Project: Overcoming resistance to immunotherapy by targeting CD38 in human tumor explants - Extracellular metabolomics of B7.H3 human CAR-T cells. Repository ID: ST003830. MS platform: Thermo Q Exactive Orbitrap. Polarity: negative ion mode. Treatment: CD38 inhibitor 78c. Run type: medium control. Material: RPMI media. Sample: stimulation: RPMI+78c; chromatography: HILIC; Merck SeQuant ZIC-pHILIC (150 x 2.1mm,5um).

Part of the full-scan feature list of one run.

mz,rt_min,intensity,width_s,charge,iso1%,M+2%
403.082,8.68,1.8e6,25,-,-,-
131.035,8.68,1.7e6,8,-,-,-
361.007,8.68,1.1e6,16,-,-,-
269.087,8.68,1.1e6,9,-,-,-
128.030,8.68,9.0e5,8,-,-,-
317.062,8.68,8.3e5,8,-,-,-
138.019,8.68,6.9e5,20,-,-,-
162.049,8.68,6.5e5,16,-,-,-
405.079,8.68,5.6e5,10,-,-,-
203.103,8.68,5.4e5,8,-,-,-
95.014,8.68,3.6e5,10,-,-,-
378.084,8.68,2.9e5,7,-,-,-
318.010,8.70,1.9e6,10,-,-,-
189.051,8.70,1.5e6,15,-,-,-
156.030,8.70,1.2e6,15,-,-,-
282.033,8.70,1.2e6,9,-,-,-
471.078,8.70,1.0e6,13,-,-,-
470.081,8.70,5.1e5,6,-,-,-
83.025,8.70,3.5e5,9,-,-,-
320.062,8.72,1.9e6,13,-,-,-
130.889,8.72,1.7e6,13,-,-,-
128.892,8.72,1.6e6,14,-,-,-
320.007,8.72,1.3e6,14,-,-,-
246.056,8.72,7.4e5,20,-,-,-
292.103,8.72,5.3e5,8,-,-,-
226.012,8.72,2.9e5,7,-,-,-
326.064,8.73,1.8e6,13,-,-,-
285.025,8.73,1.2e6,19,-,-,-
228.064,8.73,1.1e6,20,-,-,-
160.025,8.73,9.0e5,28,-,-,-
283.958,8.73,5.0e5,5,-,-,-
128.030,8.75,1.6e6,11,-,-,-
232.924,8.75,6.1e5,9,-,-,-
132.886,8.75,5.9e5,15,-,-,-
198.025,8.75,4.6e5,19,-,-,-
129.055,8.77,1.7e6,14,-,-,-
196.985,8.77,1.5e6,9,-,-,-
332.067,8.77,1.2e6,11,-,-,-
291.035,8.77,1.1e6,8,-,-,-
234.061,8.77,7.3e5,25,-,-,-
215.999,8.77,5.5e5,7,-,-,-
404.084,8.77,4.5e5,19,-,-,-
162.842,8.77,4.4e5,5,-,-,-
199.048,8.77,4.3e5,10,-,-,-
130.041,8.77,4.2e5,7,-,-,-
230.061,8.77,4.2e5,11,-,-,-
112.999,8.79,2.1e6,15,-,-,-
208.934,8.79,1.9e6,10,-,-,-
215.070,8.79,1.2e6,11,-,-,-
222.991,8.79,1.1e6,9,-,-,-
191.039,8.79,9.2e5,13,-,-,-
134.046,8.79,6.8e5,7,-,-,-
88.004,8.81,2.4e6,28,-,-,-
198.982,8.81,7.2e5,6,-,-,-
273.072,8.81,6.6e5,10,-,-,-
210.931,8.81,5.2e5,15,-,-,-
214.013,8.81,5.1e5,8,-,-,-
275.088,8.81,4.7e5,13,-,-,-
112.987,8.81,4.0e5,13,-,-,-
142.998,8.83,2.1e6,17,-,-,-
192.066,8.83,2.0e6,17,-,-,-
142.051,8.83,1.7e6,14,-,-,-
187.024,8.83,1.6e6,9,-,-,-
214.951,8.83,1.4e6,8,-,-,-
116.035,8.83,1.2e6,17,-,-,-
237.061,8.83,1.1e6,13,-,-,-
158.046,8.83,8.5e5,19,-,-,-
151.026,8.83,7.5e5,21,-,-,-
116.007,8.83,6.0e5,17,-,-,-
130.957,8.83,5.3e5,15,-,-,-
157.008,8.83,4.1e5,14,-,-,-
215.014,8.85,2.1e6,16,-,-,-
166.009,8.85,1.5e6,13,-,-,-
291.071,8.85,1.3e6,11,-,-,-
213.017,8.85,9.8e5,18,-,-,-
154.014,8.85,9.1e5,18,-,-,-
144.066,8.85,8.0e5,16,-,-,-
330.051,8.85,6.7e5,10,-,-,-
162.012,8.85,4.9e5,11,-,-,-
88.988,8.85,4.2e5,13,-,-,-
801.834,8.87,2.4e6,5,2,75,-
228.993,8.87,2.0e6,11,-,-,-
215.056,8.87,1.6e6,7,-,-,-
857.352,8.87,1.5e6,6,2,76,-
201.040,8.87,1.4e6,13,-,-,-
275.040,8.87,1.3e6,14,-,-,-
70.946,8.87,9.7e5,14,-,-,-
280.049,8.87,8.2e5,14,-,-,-
74.940,8.87,7.9e5,13,-,-,-
162.070,8.87,4.8e5,6,-,-,-
174.045,8.89,2.2e6,8,-,-,-
123.061,8.89,1.9e6,9,-,-,-
305.051,8.89,1.8e6,16,-,-,-
231.051,8.89,1.4e6,9,-,-,-
72.943,8.89,1.4e6,13,-,-,-
178.051,8.89,1.3e6,15,-,-,-
155.059,8.89,1.2e6,10,-,-,-
293.051,8.89,1.2e6,45,-,-,-
146.045,8.89,9.4e5,8,-,-,-
74.025,8.89,8.5e5,10,-,-,-
110.072,8.89,7.9e5,13,-,-,-
220.053,8.89,7.9e5,11,-,-,-
371.083,8.89,5.7e5,8,-,-,-
199.019,8.91,2.4e6,23,-,-,-
292.072,8.91,2.0e6,9,-,-,-
183.006,8.91,1.5e6,14,-,-,-
391.087,8.91,1.4e6,16,-,-,-
212.020,8.91,1.3e6,13,-,-,-
176.043,8.91,1.3e6,9,-,-,-
155.011,8.91,1.2e6,26,-,-,-
334.125,8.91,1.2e6,7,-,-,-
534.218,8.91,1.1e6,15,3,53,-
112.015,8.91,1.0e6,11,-,-,-
755.978,8.91,8.1e5,13,-,-,-
153.030,8.91,7.9e5,17,-,-,-
216.944,8.91,7.4e5,16,-,-,-
190.039,8.91,6.3e5,9,-,-,-
144.030,8.91,6.1e5,13,-,-,-
137.035,8.91,6.0e5,17,-,-,-
367.069,8.93,2.2e6,26,-,-,-
242.079,8.93,1.8e6,13,-,-,-
82.954,8.93,1.8e6,13,-,-,-
176.056,8.93,1.6e6,9,-,-,-
233.043,8.93,1.3e6,17,-,-,-
263.096,8.93,1.3e6,16,-,-,-
166.038,8.93,1.2e6,9,-,-,-
168.024,8.93,1.1e6,8,-,-,-
237.124,8.93,1.1e6,15,-,-,-
241.029,8.93,1.1e6,15,-,-,-
201.052,8.93,1.0e6,10,-,-,-
102.019,8.93,7.9e5,15,-,-,-
217.114,8.93,7.8e5,14,-,-,-
179.020,8.93,7.5e5,10,-,-,-
218.103,8.93,6.4e5,14,-,-,-
96.922,8.93,4.8e5,24,-,-,-
91.740,8.93,4.4e5,26,-,-,-
439.148,8.94,2.0e6,13,-,-,-
165.029,8.94,1.1e6,9,-,-,-
343.041,8.94,8.7e5,14,-,-,-
294.069,8.94,8.1e5,7,-,-,-
559.132,8.94,5.8e5,11,-,-,-
108.902,8.94,4.9e5,30,-,-,-
162.077,8.96,1.2e6,8,-,-,-
141.019,8.96,1.1e6,15,-,-,-
316.026,8.96,1.1e6,11,-,-,-
194.049,8.96,1.0e6,7,-,-,-
84.951,8.96,8.5e5,14,-,-,-
279.072,8.96,7.9e5,21,-,-,-
159.066,8.96,7.3e5,10,-,-,-
248.069,8.96,6.7e5,8,-,-,-
364.056,8.98,1.0e6,9,-,-,-
199.804,8.98,9.2e5,14,-,-,-
160.061,8.98,8.0e5,40,-,-,-
155.035,8.98,5.7e5,18,-,-,-
169.061,8.98,5.1e5,14,-,-,-
269.013,9.00,2.2e6,14,-,-,-
345.104,9.00,1.9e6,9,-,-,-
309.063,9.00,1.1e6,9,-,-,-
337.105,9.00,9.2e5,7,-,-,-
291.083,9.00,5.4e5,52,-,-,-
152.035,9.00,3.4e5,18,-,-,-
91.740,9.00,3.1e5,8,-,-,-
383.099,9.02,2.2e6,9,-,-,-
368.088,9.02,1.0e6,6,-,-,-
336.062,9.02,9.0e5,9,-,-,-
310.123,9.02,4.4e5,8,-,-,-
371.099,9.02,3.5e5,13,-,-,-
532.155,9.04,1.8e6,11,-,-,-
527.122,9.04,1.6e6,9,-,-,-
197.807,9.04,1.5e6,9,-,-,-
222.998,9.04,1.3e6,10,-,-,-
331.088,9.04,1.3e6,7,-,-,-
195.810,9.04,1.2e6,14,-,-,-
112.040,9.04,1.1e6,33,-,-,-
526.126,9.04,1.0e6,6,-,-,-
373.044,9.04,5.2e5,5,-,-,-
268.017,9.04,4.4e5,10,-,-,-
247.059,9.04,4.2e5,6,-,-,-
135.056,9.04,3.7e5,52,-,-,-
88.274,9.04,3.4e5,7,-,-,-
112.051,9.06,2.0e6,15,-,-,-
84.009,9.06,2.0e6,19,-,-,-
172.061,9.06,1.6e6,11,-,-,-
264.072,9.06,1.6e6,13,-,-,-
164.071,9.06,1.5e6,18,-,-,-
92.047,9.06,1.2e6,9,-,-,-
122.061,9.06,1.1e6,10,-,-,-
164.984,9.06,7.8e5,9,-,-,-
165.098,9.06,7.2e5,5,-,-,-
165.064,9.06,7.2e5,13,-,-,-
298.114,9.06,6.7e5,13,-,-,-
215.118,9.06,5.5e5,11,-,-,-
187.022,9.06,4.8e5,10,-,-,-
171.077,9.06,2.7e5,8,-,-,-
159.030,9.08,2.0e6,27,-,-,-
181.071,9.08,1.9e6,19,-,-,-
249.024,9.08,1.4e6,14,-,-,-
268.103,9.08,1.3e6,8,-,-,-
299.098,9.08,8.0e5,8,-,-,-
239.022,9.08,6.8e5,11,-,-,-
116.972,9.08,5.4e5,11,-,-,-
168.048,9.08,5.2e5,9,-,-,-
180.066,9.08,4.3e5,45,-,-,-
94.030,9.08,3.4e5,10,-,-,-
493.100,9.10,1.6e6,14,-,-,-
449.077,9.10,1.4e6,13,-,-,-
116.071,9.10,1.3e6,76,-,-,-
148.991,9.10,1.3e6,13,-,-,-
177.040,9.10,9.9e5,13,-,-,-
425.063,9.10,9.2e5,18,-,-,-
107.035,9.10,5.2e5,10,-,-,-
431.067,9.10,5.1e5,10,-,-,-
168.066,9.10,4.5e5,26,-,-,-
148.044,9.10,4.4e5,9,-,-,-
154.051,9.10,3.8e5,26,-,-,-
239.077,9.10,3.8e5,10,-,-,-
377.088,9.10,3.0e5,19,-,-,-
540.141,9.12,1.8e6,16,-,-,-
225.061,9.12,1.2e6,9,-,-,-
330.051,9.12,1.1e6,17,-,-,-
165.051,9.12,9.4e5,11,-,-,-
317.024,9.12,8.8e5,8,-,-,-
255.072,9.12,8.1e5,13,-,-,-
194.045,9.12,6.6e5,9,-,-,-
87.045,9.12,6.2e5,22,-,-,-
215.055,9.12,5.8e5,13,-,-,-
492.103,9.12,5.1e5,7,-,-,-
141.004,9.12,5.1e5,9,-,-,-
140.035,9.12,4.6e5,30,-,-,-
308.117,9.12,4.0e5,10,-,-,-
166.051,9.12,3.9e5,25,-,-,-
427.060,9.12,3.5e5,7,-,-,-
341.109,9.14,1.3e6,8,-,-,-
72.993,9.14,1.3e6,15,-,-,-
135.045,9.14,9.3e5,53,-,-,-
151.984,9.14,9.0e5,15,-,-,-
96.977,9.14,7.3e5,11,-,-,-
161.052,9.14,6.3e5,7,-,-,-
193.035,9.14,5.9e5,13,-,-,-
381.101,9.14,4.8e5,6,-,-,-
351.092,9.14,4.5e5,9,-,-,-
281.087,9.14,4.1e5,8,-,-,-
277.032,9.14,3.8e5,9,-,-,-
160.991,9.14,2.4e5,7,-,-,-
235.046,9.15,2.3e6,30,-,-,-
293.010,9.15,1.8e6,11,-,-,-
205.052,9.15,1.6e6,14,-,-,-
335.061,9.15,1.1e6,14,-,-,-
381.084,9.15,7.3e5,14,-,-,-
153.017,9.15,6.4e5,14,-,-,-
385.116,9.15,5.9e5,16,-,-,-
221.012,9.15,5.0e5,13,-,-,-
113.028,9.15,4.9e5,14,-,-,-
223.045,9.15,3.9e5,15,-,-,-
176.038,9.15,3.6e5,17,-,-,-
118.980,9.17,1.4e6,15,-,-,-
141.019,9.17,1.4e6,21,-,-,-
435.077,9.17,8.6e5,22,-,-,-
110.024,9.17,8.5e5,25,-,-,-
127.040,9.17,8.2e5,15,-,-,-
204.056,9.17,5.4e5,7,-,-,-
86.033,9.17,4.4e5,15,-,-,-
151.040,9.17,4.3e5,19,-,-,-
185.045,9.17,4.2e5,10,-,-,-
109.029,9.17,3.7e5,49,-,-,-
234.061,9.17,3.1e5,8,-,-,-
178.051,9.17,2.9e5,24,-,-,-
191.056,9.17,2.9e5,10,-,-,-
114.031,9.17,2.7e5,26,-,-,-
117.055,9.17,2.6e5,9,-,-,-
97.029,9.19,2.5e6,17,-,-,-
73.029,9.19,2.4e6,17,-,-,-
265.056,9.19,1.5e6,14,-,-,-
123.009,9.19,6.9e5,56,-,-,-
471.078,9.19,4.9e5,13,-,-,-
137.024,9.19,4.1e5,23,-,-,-
157.050,9.19,4.0e5,18,-,-,-
101.028,9.19,4.0e5,10,-,-,-
173.045,9.19,3.7e5,21,-,-,-
179.001,9.19,3.3e5,6,-,-,-
197.045,9.19,3.3e5,10,-,-,-
351.056,9.19,3.1e5,6,-,-,-
554.158,9.21,2.6e6,9,-,-,-
546.171,9.21,1.9e6,10,-,-,-
115.040,9.21,1.6e6,24,-,-,-
155.994,9.21,1.2e6,8,-,-,-
395.099,9.21,1.0e6,16,-,-,-
282.033,9.21,9.3e5,14,-,-,-
227.103,9.21,8.6e5,14,-,-,-
176.071,9.21,8.0e5,26,-,-,-
535.155,9.21,7.5e5,10,-,-,-
203.056,9.21,6.1e5,7,-,-,-
145.050,9.21,5.9e5,34,-,-,-
391.069,9.21,5.7e5,16,-,-,-
139.040,9.21,5.7e5,15,-,-,-
164.028,9.21,5.1e5,7,-,-,-
397.079,9.21,4.5e5,8,-,-,-
511.110,9.21,4.3e5,10,-,-,-
307.047,9.21,3.7e5,19,-,-,-
138.056,9.21,3.5e5,21,-,-,-
425.110,9.21,3.0e5,7,-,-,-
307.084,9.21,2.7e5,9,-,-,-
324.065,9.21,2.6e5,7,-,-,-
346.991,9.21,2.4e5,8,-,-,-
245.030,9.23,1.8e6,17,-,-,-
361.007,9.23,1.4e6,10,-,-,-
445.082,9.23,1.2e6,10,1,28,-
300.120,9.23,1.1e6,11,-,-,-
205.017,9.23,8.9e5,13,-,-,-
227.064,9.23,7.8e5,8,-,-,-
453.105,9.23,4.6e5,11,-,-,-
470.081,9.23,4.4e5,8,-,-,-
377.072,9.23,3.9e5,9,-,-,-
553.160,9.23,3.3e5,8,-,-,-
138.019,9.23,3.0e5,92,-,-,-
481.100,9.23,2.8e5,8,-,-,-
329.096,9.23,2.7e5,8,-,-,-
303.035,9.23,2.5e5,7,-,-,-
170.046,9.23,2.5e5,17,-,-,-
549.055,9.23,2.4e5,5,-,-,-
495.163,9.25,1.6e6,7,1,17,-
320.067,9.25,1.4e6,9,-,-,-
239.064,9.25,1.2e6,8,-,-,-
321.079,9.25,1.1e6,16,-,-,-
145.051,9.25,8.4e5,14,-,-,-
175.061,9.25,7.9e5,9,-,-,-
348.074,9.25,6.4e5,14,-,-,-
332.114,9.25,6.3e5,8,-,-,-
371.071,9.25,6.0e5,11,-,-,-
433.079,9.25,5.0e5,13,-,-,-
285.025,9.25,3.7e5,13,-,-,-
362.089,9.25,3.4e5,16,-,-,-
139.003,9.25,3.2e5,31,-,-,-
188.020,9.25,3.1e5,19,-,-,-
164.056,9.25,3.1e5,8,-,-,-
145.069,9.27,2.4e6,10,-,-,-
333.110,9.27,2.4e6,8,1,11,-
121.029,9.27,8.8e5,21,-,-,-
230.066,9.27,8.8e5,11,-,-,-
322.082,9.27,7.4e5,8,-,-,-
494.166,9.27,6.2e5,5,-,-,-
395.083,9.27,5.9e5,10,-,-,-
435.142,9.27,5.2e5,8,-,-,-
333.063,9.27,4.6e5,9,-,-,-
497.137,9.27,4.4e5,11,-,-,-
481.148,9.27,4.2e5,9,-,-,-
187.072,9.27,4.1e5,8,-,-,-
289.067,9.27,3.9e5,10,-,-,-
102.019,9.27,2.8e5,10,-,-,-
97.040,9.27,2.5e5,16,-,-,-
111.045,9.27,2.4e5,16,-,-,-
109.040,9.29,2.3e6,11,-,-,-
125.035,9.29,1.4e6,11,-,-,-
165.019,9.29,1.1e6,14,-,-,-
449.122,9.29,8.7e5,8,-,-,-
181.038,9.29,8.6e5,13,-,-,-
378.085,9.29,7.2e5,11,-,-,-
168.015,9.29,6.4e5,6,-,-,-
153.066,9.29,5.9e5,9,-,-,-
361.058,9.29,5.6e5,13,-,-,-
185.041,9.29,4.9e5,10,-,-,-
126.019,9.29,4.5e5,28,-,-,-
571.150,9.29,4.4e5,6,-,-,-
183.035,9.29,4.1e5,9,-,-,-
365.089,9.29,3.8e5,9,-,-,-
315.099,9.29,3.7e5,7,-,-,-
356.149,9.29,3.6e5,8,-,-,-
115.076,9.29,3.4e5,15,-,-,-
335.078,9.29,2.9e5,9,-,-,-
394.080,9.29,2.8e5,5,-,-,-
243.050,9.29,2.5e5,8,-,-,-
123.045,9.29,2.4e5,16,-,-,-
291.130,9.31,2.2e6,8,-,-,-
459.169,9.31,1.8e6,8,1,33,17
247.093,9.31,1.5e6,11,-,-,-
481.163,9.31,1.3e6,10,-,-,-
329.087,9.31,1.1e6,10,-,-,-
101.072,9.31,1.1e6,10,-,-,-
349.077,9.31,7.9e5,13,-,-,-
259.045,9.31,7.9e5,18,-,-,-
183.017,9.31,7.8e5,13,-,-,-
319.026,9.31,7.6e5,9,-,-,-
188.104,9.31,6.2e5,10,-,-,-
507.126,9.31,4.7e5,7,-,-,-
245.077,9.31,4.7e5,9,-,-,-
627.221,9.31,4.5e5,9,-,-,-
399.095,9.31,3.9e5,6,-,-,-
229.044,9.31,3.8e5,11,-,-,-
307.077,9.31,3.7e5,13,-,-,-
137.072,9.31,3.2e5,16,-,-,-
335.095,9.31,3.2e5,10,-,-,-
365.135,9.31,3.0e5,9,-,-,-
246.033,9.31,2.8e5,15,-,-,-
209.093,9.31,2.5e5,22,-,-,-
130.039,9.31,2.4e5,13,-,-,-
98.025,9.33,7.9e5,89,-,-,-
130.998,9.33,7.1e5,23,-,-,-
218.067,9.33,6.2e5,10,-,-,-
275.088,9.33,6.1e5,10,-,-,-
322.067,9.33,5.8e5,10,-,-,-
